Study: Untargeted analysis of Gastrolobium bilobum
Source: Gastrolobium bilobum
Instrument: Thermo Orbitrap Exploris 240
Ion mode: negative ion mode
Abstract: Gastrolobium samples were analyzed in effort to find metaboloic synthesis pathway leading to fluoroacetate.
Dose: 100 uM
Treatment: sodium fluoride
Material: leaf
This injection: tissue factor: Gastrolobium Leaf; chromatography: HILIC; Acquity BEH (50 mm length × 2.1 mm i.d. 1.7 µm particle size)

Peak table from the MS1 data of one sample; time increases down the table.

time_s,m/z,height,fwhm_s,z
125,471.076,6.3e4,2,-
125,565.198,5.8e4,1,-
125,418.120,4.7e5,1,1
125,547.188,3.1e5,1,1
125,355.125,2.3e5,1,-
125,519.115,7.5e4,1,-
125,160.062,1.8e5,1,-
125,68.996,1.3e5,3,-
125,391.102,1.2e5,1,-
125,311.099,5.5e4,2,-
126,299.919,4.5e5,2,-
126,248.960,2.0e5,1,-
126,367.906,1.8e5,1,-
126,180.973,1.3e5,1,-
126,326.903,1.2e5,1,-
126,394.891,9.6e4,1,-
126,129.976,9.3e4,1,-
126,98.907,6.6e4,1,-
126,132.868,5.9e5,2,-
126,259.044,5.4e5,1,1
126,376.110,5.1e5,1,1
126,505.178,4.6e5,2,-
126,427.107,4.5e5,1,1
126,134.865,4.5e5,2,-
126,313.114,4.0e5,1,1
126,136.863,2.2e5,2,-
126,349.091,2.1e5,1,-
126,146.966,2.0e5,1,-
126,316.948,1.1e5,1,-
126,258.916,1.0e5,1,-
126,463.167,7.8e4,1,-
126,182.980,6.6e4,2,-
126,138.860,5.1e4,1,-
126,349.075,1.5e5,1,-
126,327.031,1.4e5,2,-
126,197.963,1.2e5,2,-
126,226.996,1.1e5,2,-
126,182.978,9.3e4,2,-
126,351.087,8.3e4,1,-
126,234.023,7.1e4,2,-
126,417.063,5.9e4,1,-
126,217.033,5.2e4,1,-
126,150.049,5.1e4,2,-
126,215.033,1.0e5,1,-
126,479.162,5.8e4,1,-
126,220.008,5.3e4,1,-
126,225.062,3.2e5,1,-
126,182.985,2.0e5,1,-
126,281.037,1.6e5,1,-
126,215.056,8.5e4,1,-
126,277.054,6.5e4,1,-
126,293.049,5.7e4,1,-
126,294.044,5.5e4,2,-
126,213.049,3.8e5,1,-
126,214.053,1.2e5,1,-
126,349.024,8.0e4,1,-
126,277.037,6.7e4,1,-
126,203.104,6.0e4,1,-
126,88.004,5.3e4,1,-
126,193.060,1.9e5,2,-
126,254.015,1.1e5,4,-
126,331.996,9.9e4,1,-
126,194.988,6.9e4,1,-
126,250.018,5.4e4,1,-
127,305.013,1.7e5,4,-
127,272.086,7.9e4,1,-
127,318.081,2.1e5,1,-
127,189.013,2.1e5,1,-
127,273.979,1.1e5,2,-
127,203.960,5.8e4,1,-
127,163.986,5.6e4,1,-
127,172.023,3.5e5,1,-
127,290.969,1.9e5,1,-
127,313.031,1.4e5,1,-
127,240.010,1.3e5,1,-
127,116.929,1.0e5,1,-
127,307.998,7.9e4,1,-
127,80.002,6.9e4,1,-
127,288.955,6.5e4,2,-
127,135.030,3.1e5,2,-
127,231.060,2.9e5,1,-
127,383.084,2.4e5,2,-
127,327.093,1.8e5,1,-
127,288.031,1.2e5,1,-
127,309.003,7.1e4,1,-
127,148.033,5.6e4,2,-
127,161.046,5.5e4,2,-
127,254.052,5.8e5,1,-
127,305.049,4.7e5,2,-
127,331.984,4.7e5,1,1
127,243.035,4.2e5,2,-
127,237.062,3.2e5,1,-
127,401.130,2.9e5,1,-
127,341.109,2.6e5,1,-
127,236.078,2.5e5,1,-
127,357.104,2.1e5,2,-
127,355.046,1.9e5,2,-
127,311.022,1.9e5,1,-
127,302.072,1.7e5,1,-
127,248.922,1.5e5,1,-
127,175.942,1.4e5,2,-
127,203.937,1.3e5,4,-
127,179.002,7.2e4,2,-
127,408.881,7.1e4,4,-
127,437.106,5.3e4,1,-
127,57.983,5.2e4,1,-
127,421.099,5.7e5,1,-
127,188.942,3.8e5,2,1
127,173.009,1.9e5,2,-
127,441.071,1.8e5,1,-
127,157.931,1.3e5,2,-
127,111.009,1.2e5,1,-
127,325.078,8.3e4,2,-
128,192.023,3.8e5,2,-
128,193.027,3.5e5,2,1
128,309.069,1.9e5,1,-
128,421.086,1.5e5,1,-
128,355.111,1.5e5,1,-
128,401.094,6.4e4,1,-
128,311.085,6.3e4,1,-
128,238.043,3.6e5,1,-
128,274.973,3.4e5,1,-
128,249.942,2.3e5,2,-
128,341.095,2.2e5,1,-
128,385.085,1.3e5,1,-
128,315.975,1.2e5,1,-
128,257.959,1.1e5,1,-
128,57.983,6.1e4,3,-
128,390.870,4.0e5,4,-
128,185.947,1.9e5,2,-
128,186.934,1.6e5,2,-
128,267.953,1.5e5,2,-
128,339.037,1.3e5,1,-
128,189.940,1.2e5,2,-
128,374.087,1.0e5,1,-
128,359.043,7.9e4,1,-
128,291.070,7.7e4,1,-
128,367.074,6.2e5,1,1
128,527.157,4.9e5,1,-
128,89.036,4.3e5,1,-
128,549.139,3.5e5,1,-
128,289.040,2.5e5,1,-
128,176.045,1.9e5,1,-
128,158.021,1.7e5,1,-
128,227.059,1.2e5,1,-
128,115.015,1.1e5,1,-
128,141.936,1.0e5,2,-
128,325.100,8.8e4,1,-
128,129.936,8.7e4,3,-
128,368.114,2.0e5,2,-
128,142.945,8.1e4,2,-
128,143.952,1.6e5,2,-
128,227.054,1.1e5,1,-
128,389.058,8.0e4,1,-
128,537.075,5.5e4,1,-
128,438.111,4.6e5,1,1
128,307.101,1.8e5,1,-
128,113.036,1.4e5,1,-
128,527.119,1.2e5,1,-
128,393.063,7.1e4,1,-
128,319.026,6.8e4,1,-
128,317.010,5.9e4,1,-
129,329.083,5.6e5,1,-
129,397.070,1.2e5,1,-
129,349.036,1.1e5,2,-
129,493.073,9.6e4,1,-
129,136.024,7.0e4,1,-
129,134.056,5.7e4,1,-
129,263.100,5.5e5,1,1
129,323.110,4.4e5,1,-
129,87.009,1.7e5,4,-
129,483.118,1.3e5,1,-
129,105.019,1.2e5,3,-
129,180.059,1.2e5,1,-
129,416.093,5.6e4,1,-
129,199.034,5.8e5,1,1
129,353.069,2.4e5,1,-
129,163.061,2.1e5,3,-
129,315.042,1.6e5,1,-
129,317.980,1.3e5,1,-
129,363.025,1.2e5,1,-
129,116.928,9.4e4,1,-
129,68.996,7.9e4,1,-
129,333.042,6.9e4,4,-
129,267.021,1.7e5,1,-
129,345.092,1.4e5,1,-
129,216.024,1.7e5,1,-
129,230.971,6.6e4,1,-
129,276.034,3.4e5,1,-
129,405.102,1.0e5,1,-
129,182.999,7.3e4,1,-
129,99.009,5.8e4,6,-
129,300.081,1.1e5,2,-
129,322.063,8.5e4,1,-
130,231.023,1.1e5,1,-
130,344.082,6.6e4,1,-
130,238.022,5.4e4,1,-
130,254.052,4.7e5,1,1
130,338.109,3.8e5,1,1
130,214.033,3.1e5,1,-
